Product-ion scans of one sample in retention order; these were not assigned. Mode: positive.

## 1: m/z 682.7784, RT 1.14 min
peaks:
  - [200.0529, 6]
  - [210.1239, 100]
  - [211.1230, 11]
  - [228.1351, 35]
  - [229.1378, 3]
  - [328.2319, 5]
  - [329.1261, 2]
  - [437.0219, 2]
  - [455.2377, 17]
  - [455.3877, 2]
  - [473.2213, 5]
  - [514.0220, 2]
  - [555.2768, 35]
  - [556.3074, 10]
  - [597.1788, 2]
  - [618.9308, 3]
  - [637.5179, 2]
  - [644.8909, 5]
  - [645.7037, 2]
  - [646.9869, 2]
  - [654.3959, 4]
  - [655.3561, 4]
  - [665.4169, 4]
  - [668.2666, 3]

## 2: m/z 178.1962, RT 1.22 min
peaks:
  - [134.9593, 2]
  - [145.0531, 2]
  - [158.8738, 100]
  - [159.9098, 6]
  - [160.8969, 2]

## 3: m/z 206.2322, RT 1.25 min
peaks:
  - [122.9592, 29]
  - [144.9281, 47]
  - [147.0482, 4]
  - [160.9902, 19]
  - [177.0327, 47]
  - [186.8706, 100]
  - [187.2069, 3]
  - [188.2094, 21]
  - [188.9899, 14]

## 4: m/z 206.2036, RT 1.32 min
peaks:
  - [120.1066, 10]
  - [131.1149, 4]
  - [151.9281, 13]
  - [171.0840, 4]
  - [177.1149, 4]
  - [185.9551, 5]
  - [186.1212, 3]
  - [186.8908, 100]
  - [188.0838, 5]
  - [203.8867, 8]

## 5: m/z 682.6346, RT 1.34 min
peaks:
  - [200.1372, 3]
  - [210.1167, 100]
  - [211.0959, 5]
  - [228.1102, 36]
  - [229.1529, 2]
  - [230.9591, 2]
  - [383.1162, 2]
  - [384.9597, 3]
  - [429.2592, 3]
  - [455.2638, 13]
  - [456.2634, 5]
  - [473.1194, 6]
  - [523.1782, 3]
  - [546.7091, 2]
  - [547.0497, 4]
  - [554.8770, 8]
  - [555.2868, 33]
  - [555.7513, 2]
  - [556.2998, 6]
  - [569.2974, 4]
  - [570.7604, 2]
  - [617.8426, 2]
  - [619.1379, 3]
  - [619.8537, 4]
  - [634.8474, 4]
  - [651.8046, 4]
  - [654.3962, 7]
  - [665.3862, 2]

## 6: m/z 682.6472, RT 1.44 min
peaks:
  - [199.8199, 3]
  - [200.1939, 5]
  - [210.1070, 100]
  - [211.0971, 12]
  - [228.1477, 32]
  - [229.1225, 8]
  - [328.1343, 9]
  - [428.2796, 6]
  - [455.2589, 20]
  - [473.0659, 7]
  - [513.1763, 3]
  - [540.9909, 3]
  - [549.3093, 3]
  - [555.2390, 32]
  - [556.1716, 7]
  - [557.2065, 3]
  - [591.7336, 3]
  - [618.7140, 4]
  - [618.9048, 3]
  - [622.2231, 4]
  - [642.3655, 4]
  - [646.0229, 3]
  - [646.9613, 3]
  - [654.2750, 12]
  - [654.6390, 4]
  - [655.8972, 3]
  - [660.4226, 4]
  - [680.3971, 3]

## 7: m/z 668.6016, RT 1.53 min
peaks:
  - [196.0786, 14]
  - [197.0726, 9]
  - [200.1093, 21]
  - [210.1023, 100]
  - [214.1153, 20]
  - [228.1076, 29]
  - [229.1088, 5]
  - [314.2169, 12]
  - [329.1675, 9]
  - [441.2355, 20]
  - [455.3017, 6]
  - [541.2894, 21]
  - [542.2111, 9]
  - [555.2262, 14]
  - [556.0070, 6]
  - [557.7093, 6]
  - [576.2094, 5]
  - [606.0043, 7]
  - [620.8394, 9]
  - [622.8774, 5]
  - [632.8752, 13]
  - [638.2842, 6]
  - [639.8907, 8]
  - [646.2663, 5]
  - [649.2463, 6]
  - [649.8148, 10]
  - [651.0553, 7]
  - [651.4782, 7]

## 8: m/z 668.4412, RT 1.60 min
peaks:
  - [196.0230, 40]
  - [199.1166, 9]
  - [200.0344, 8]
  - [210.1520, 100]
  - [211.0968, 20]
  - [214.0830, 22]
  - [228.0617, 35]
  - [228.1320, 7]
  - [412.7126, 7]
  - [424.3666, 11]
  - [441.1910, 17]
  - [455.2167, 11]
  - [456.2093, 7]
  - [525.0536, 13]
  - [537.9918, 9]
  - [541.2648, 23]
  - [542.2679, 9]
  - [555.2002, 24]
  - [604.0052, 7]
  - [606.9236, 8]
  - [622.9639, 7]
  - [623.4576, 8]
  - [631.0842, 7]
  - [631.9404, 7]
  - [640.2814, 12]
  - [641.1879, 11]
  - [647.3912, 12]
  - [652.8342, 7]

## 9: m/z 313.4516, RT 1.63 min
peaks:
  - [109.1409, 63]
  - [117.0706, 52]
  - [122.0709, 26]
  - [123.0889, 33]
  - [136.9905, 33]
  - [151.0907, 25]
  - [181.1186, 52]
  - [201.0515, 36]
  - [206.0839, 25]
  - [207.0792, 26]
  - [219.0278, 63]
  - [252.1068, 94]
  - [253.8708, 35]
  - [257.2091, 100]
  - [269.0603, 58]
  - [269.9907, 49]
  - [276.9517, 25]
  - [278.0980, 40]
  - [283.7407, 31]
  - [285.2537, 91]
  - [293.7729, 44]
  - [294.0398, 85]
  - [294.7279, 30]
  - [295.2017, 93]
  - [295.9133, 49]
  - [296.1582, 86]
  - [297.1414, 40]
  - [297.9584, 39]

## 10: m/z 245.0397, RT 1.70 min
peaks:
  - [120.0769, 88]
  - [124.9282, 15]
  - [134.9767, 27]
  - [136.0842, 14]
  - [143.1146, 10]
  - [145.0596, 18]
  - [166.9683, 20]
  - [172.8658, 10]
  - [186.2048, 100]
  - [187.2224, 25]
  - [194.9276, 7]
  - [196.9454, 9]
  - [198.9533, 9]
  - [199.8969, 12]
  - [200.1210, 11]
  - [201.1112, 21]
  - [208.9281, 11]
  - [215.0109, 24]
  - [216.1156, 14]
  - [216.9748, 45]
  - [217.1453, 22]
  - [224.8228, 18]
  - [225.0995, 23]
  - [226.1478, 9]
  - [226.9998, 29]
  - [228.0908, 10]
  - [228.2444, 7]
  - [228.9834, 15]

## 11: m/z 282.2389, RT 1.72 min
peaks:
  - [107.0751, 11]
  - [121.1143, 11]
  - [123.1340, 11]
  - [124.9968, 10]
  - [135.0047, 18]
  - [138.0086, 14]
  - [149.1614, 8]
  - [155.0499, 14]
  - [163.0658, 32]
  - [170.1999, 9]
  - [179.9999, 39]
  - [181.1724, 13]
  - [182.0654, 19]
  - [191.0649, 12]
  - [192.0842, 9]
  - [205.0217, 7]
  - [206.9018, 7]
  - [220.1544, 7]
  - [221.9725, 12]
  - [235.0486, 7]
  - [245.1427, 25]
  - [247.1969, 100]
  - [262.1892, 9]
  - [262.9675, 23]
  - [263.2366, 38]
  - [264.1316, 11]
  - [265.2701, 72]
  - [266.1374, 19]

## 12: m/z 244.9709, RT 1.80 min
peaks:
  - [119.9893, 94]
  - [121.0846, 8]
  - [126.9902, 10]
  - [134.9347, 10]
  - [143.9612, 37]
  - [157.0834, 6]
  - [158.9587, 8]
  - [161.0567, 14]
  - [163.0844, 8]
  - [166.9907, 12]
  - [174.9280, 8]
  - [175.1448, 24]
  - [175.9905, 9]
  - [181.8653, 6]
  - [182.9865, 12]
  - [186.2330, 58]
  - [187.0958, 17]
  - [188.8326, 13]
  - [199.0532, 14]
  - [204.0215, 8]
  - [213.8420, 8]
  - [215.0495, 35]
  - [216.0162, 21]
  - [217.0464, 100]
  - [225.0559, 7]
  - [226.1948, 30]
  - [226.9629, 17]
  - [227.1247, 8]

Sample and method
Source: Fungi
MS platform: amaZon X
Study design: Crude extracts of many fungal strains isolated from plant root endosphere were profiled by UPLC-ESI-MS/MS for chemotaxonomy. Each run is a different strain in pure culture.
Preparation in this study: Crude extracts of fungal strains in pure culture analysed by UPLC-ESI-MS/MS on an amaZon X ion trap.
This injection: material: crude extract of pure fungal culture; setting: root endosphere isolate; method: UPLC-ESI-MS/MS, amaZon X
Study: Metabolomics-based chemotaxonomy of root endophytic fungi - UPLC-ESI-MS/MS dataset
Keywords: Endophytes, Fungi
